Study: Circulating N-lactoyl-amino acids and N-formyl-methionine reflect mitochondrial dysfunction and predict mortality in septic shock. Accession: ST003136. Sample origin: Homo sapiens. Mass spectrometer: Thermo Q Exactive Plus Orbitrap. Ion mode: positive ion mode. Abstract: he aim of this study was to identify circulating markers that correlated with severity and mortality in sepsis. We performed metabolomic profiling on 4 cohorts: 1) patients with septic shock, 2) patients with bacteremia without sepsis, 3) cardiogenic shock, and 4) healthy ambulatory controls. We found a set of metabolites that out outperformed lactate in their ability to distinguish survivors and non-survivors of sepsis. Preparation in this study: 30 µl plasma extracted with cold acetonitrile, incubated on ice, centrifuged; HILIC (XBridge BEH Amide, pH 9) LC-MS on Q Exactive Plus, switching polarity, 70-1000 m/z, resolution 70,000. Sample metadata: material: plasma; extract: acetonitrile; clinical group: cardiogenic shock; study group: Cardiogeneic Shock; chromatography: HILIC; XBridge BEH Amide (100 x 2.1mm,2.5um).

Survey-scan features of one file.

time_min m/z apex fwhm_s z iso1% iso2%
3.96 136.048 9.2e4 11 - - -
3.96 300.181 8.3e4 9 - - -
3.96 325.097 8.2e4 4 - - -
3.96 214.138 7.0e4 9 - - -
3.96 290.160 5.9e4 6 - - -
3.96 297.088 5.7e4 5 - - -
3.96 323.160 5.4e4 5 - - -
3.98 183.069 2.8e5 11 1 9 -
3.98 205.051 2.0e5 6 - - -
3.98 229.072 8.7e4 4 - - -
3.98 162.113 8.4e4 17 - - -
4.00 160.133 4.5e5 8 - - -
4.00 104.992 2.4e5 14 - - -
4.00 565.312 8.4e4 5 - - -
4.00 554.144 6.6e4 6 - - -
4.02 522.154 8.9e5 6 1 26 -
4.02 189.087 2.2e5 6 - - -
4.02 176.038 2.1e5 6 - - -
4.02 211.069 1.4e5 10 - - -
4.02 307.020 1.2e5 5 - - -
4.04 428.301 3.5e5 6 - - -
4.04 219.170 2.5e5 7 - - -
4.04 265.035 1.8e5 8 - - -
4.04 289.089 1.6e5 12 - - -
4.04 542.289 1.5e5 5 - - -
4.04 492.143 1.4e5 6 - - -
4.04 675.352 1.3e5 7 - - -
4.04 229.118 1.1e5 5 - - -
4.04 73.076 1.1e5 16 - - -
4.04 462.197 8.4e4 5 - - -
4.04 177.103 8.1e4 6 - - -
4.04 224.095 6.1e4 9 - - -
4.06 132.081 1.1e6 7 1 9 -
4.06 130.065 6.7e5 7 1 10 -
4.06 390.121 4.8e5 5 - - -
4.06 157.076 4.6e5 6 - - -
4.06 170.060 4.3e5 7 - - -
4.06 117.057 3.9e5 6 - - -
4.06 271.075 3.0e5 6 - - -
4.06 176.128 2.3e5 9 - - -
4.06 560.306 2.0e5 4 - - -
4.06 701.204 1.8e5 6 - - -
4.06 190.098 1.8e5 6 - - -
4.06 351.031 1.7e5 6 - - -
4.06 142.065 1.7e5 6 - - -
4.06 138.055 1.7e5 9 - - -
4.06 219.076 1.7e5 6 - - -
4.06 679.222 1.6e5 6 - - -
4.06 394.995 1.2e5 5 - - -
4.06 221.092 1.1e5 4 - - -
4.06 218.092 1.1e5 9 - - -
4.06 173.071 1.1e5 5 - - -
4.06 89.071 7.4e4 62 - - -
4.06 241.105 6.3e4 5 - - -
4.06 321.037 6.0e4 5 - - -
4.06 115.039 5.4e4 7 - - -
4.08 144.081 1.3e6 8 1 12 -
4.08 206.095 6.0e5 7 - - -
4.08 431.169 5.8e5 6 1 30 -
4.08 475.133 3.3e5 7 1 31 -
4.08 160.076 2.7e5 8 - - -
4.08 607.312 2.5e5 13 1 45 -
4.08 115.054 2.4e5 7 - - -
4.08 143.073 2.4e5 7 - - -
4.08 353.171 2.3e5 7 - - -
4.08 285.144 2.0e5 6 - - -
4.08 189.068 1.9e5 7 - - -
4.08 206.117 1.9e5 7 - - -
4.08 220.108 1.8e5 28 - - -
4.08 293.056 1.8e5 6 - - -
4.08 228.076 1.1e5 7 - - -
4.08 268.104 9.6e4 6 - - -
4.08 565.261 9.5e4 6 - - -
4.08 126.091 9.0e4 9 - - -
4.08 380.256 8.5e4 18 - - -
4.08 100.039 6.0e4 7 - - -
4.10 453.151 1.1e6 7 1 19 -
4.10 91.054 1.1e6 5 - - -
4.10 184.060 7.0e5 6 - - -
4.10 303.170 4.9e5 7 1 23 -
4.10 172.097 4.0e5 8 - - -
4.10 287.160 2.4e5 6 - - -
4.10 98.060 2.4e5 6 - - -
4.10 337.142 2.1e5 15 - - -
4.10 283.072 2.0e5 6 - - -
4.10 74.024 1.9e5 6 - - -
4.10 200.140 1.8e5 10 - - -
4.10 583.254 1.8e5 14 - - -
4.10 413.181 1.6e5 5 - - -
4.10 319.143 1.4e5 6 - - -
4.10 285.123 1.4e5 21 - - -
4.10 135.003 1.2e5 12 - - -
4.10 301.089 1.2e5 16 - - -
4.10 759.286 1.1e5 12 - - -
4.10 183.102 1.1e5 6 - - -
4.10 429.212 1.1e5 7 - - -
4.10 585.269 8.8e4 5 - - -
4.10 110.071 6.8e4 52 - - -
4.10 536.250 6.7e4 22 - - -
4.10 147.113 6.2e4 9 - - -
4.10 123.084 6.1e4 7 - - -
4.10 151.087 5.7e4 8 - - -
4.12 167.084 1.4e6 6 - - -
4.12 593.332 8.2e5 7 1 40 -
4.12 190.086 7.9e5 7 - - -
4.12 321.119 7.6e5 5 1 11 -
4.12 121.078 5.3e5 6 - - -
4.12 77.038 4.5e5 6 - - -
4.12 207.113 4.3e5 7 - - -
4.12 343.101 4.0e5 6 - - -
4.12 93.070 3.4e5 7 - - -
4.12 102.046 2.9e5 6 - - -
4.12 158.118 2.9e5 10 - - -
4.12 282.027 2.3e5 8 - - -
4.12 183.076 2.2e5 5 - - -
4.12 359.112 2.2e5 7 - - -
4.12 148.076 2.1e5 7 - - -
4.12 222.079 1.9e5 7 - - -
4.12 314.149 1.7e5 9 - - -
4.12 119.073 1.6e5 6 - - -
4.12 436.122 1.5e5 8 - - -
4.12 479.128 1.5e5 3 - - -
4.12 417.165 1.4e5 6 - - -
4.12 158.081 1.3e5 14 - - -
4.12 426.285 1.3e5 6 - - -
4.12 134.118 1.3e5 9 - - -
4.12 306.986 1.2e5 6 - - -
4.12 105.070 1.2e5 7 - - -
4.12 104.062 1.2e5 6 - - -
4.12 758.568 1.1e5 7 1 52 -
4.12 164.074 1.1e5 6 - - -
4.12 317.161 1.0e5 16 - - -
4.12 479.229 9.3e4 9 - - -
4.12 408.179 9.3e4 15 - - -
4.12 760.583 8.8e4 18 - - -
4.12 300.134 7.3e4 15 - - -
4.12 78.046 7.0e4 5 - - -
4.12 395.195 5.8e4 25 - - -
4.12 87.046 5.8e4 9 - - -
4.12 270.095 5.8e4 6 - - -
4.12 786.600 5.5e4 18 - - -
4.14 94.065 1.4e6 7 1 5 -
4.14 210.050 1.2e6 9 1 11 -
4.14 136.076 1.1e6 7 1 14 -
4.14 253.056 8.1e5 8 1 9 -
4.14 247.048 7.3e5 7 - - -
4.14 319.069 6.5e5 5 - - -
4.14 160.097 6.4e5 5 - - -
4.14 385.143 6.3e5 3 - - -
4.14 264.126 6.1e5 6 - - -
4.14 86.060 5.5e5 6 - - -
4.14 477.213 4.2e5 12 1 27 -
4.14 668.400 3.6e5 6 1 57 -
4.14 275.124 3.5e5 5 - - -
4.14 666.385 3.3e5 5 1 34 -
4.14 451.136 3.3e5 10 1 27 -
4.14 115.075 3.0e5 5 - - -
4.14 163.086 2.7e5 7 - - -
4.14 228.026 2.6e5 7 - - -
4.14 277.068 2.6e5 5 - - -
4.14 174.055 2.5e5 6 - - -
4.14 198.062 2.2e5 5 - - -
4.14 234.167 2.1e5 6 - - -
4.14 258.020 2.0e5 6 - - -
4.14 371.123 1.9e5 6 - - -
4.14 339.166 1.9e5 3 - - -
4.14 121.065 1.8e5 6 - - -
4.14 278.117 1.6e5 7 - - -
4.14 513.299 1.3e5 7 - - -
4.14 236.171 1.3e5 6 - - -
4.14 440.117 1.0e5 3 - - -
4.14 116.082 8.9e4 10 - - -
4.14 188.049 7.7e4 6 - - -
4.14 97.065 7.0e4 12 - - -
4.14 290.035 6.9e4 8 - - -
4.14 290.196 5.7e4 17 - - -
4.16 242.046 1.3e6 7 - - -
4.16 646.416 7.4e5 7 1 39 -
4.16 85.028 5.6e5 8 - - -
4.16 214.143 4.5e5 9 - - -
4.16 651.371 4.3e5 7 1 47 -
4.16 794.468 3.2e5 6 1 39 -
4.16 291.031 2.8e5 9 - - -
4.16 149.019 2.2e5 7 - - -
4.16 173.081 1.8e5 7 - - -
4.16 673.352 1.7e5 7 - - -
4.16 88.039 1.4e5 8 - - -
4.16 299.091 1.4e5 6 - - -
4.16 313.086 1.2e5 9 - - -
4.16 206.045 1.2e5 5 - - -
4.16 417.336 1.1e5 5 - - -
4.16 257.155 1.1e5 5 - - -
4.16 333.078 1.1e5 12 - - -
4.16 71.049 1.0e5 6 - - -
4.18 664.369 2.7e5 7 1 37 -
4.18 154.061 2.1e5 6 - - -
4.18 490.286 1.9e5 5 - - -
4.18 644.400 1.5e5 6 - - -
4.18 138.013 1.3e5 12 - - -
4.18 263.110 8.0e4 8 - - -
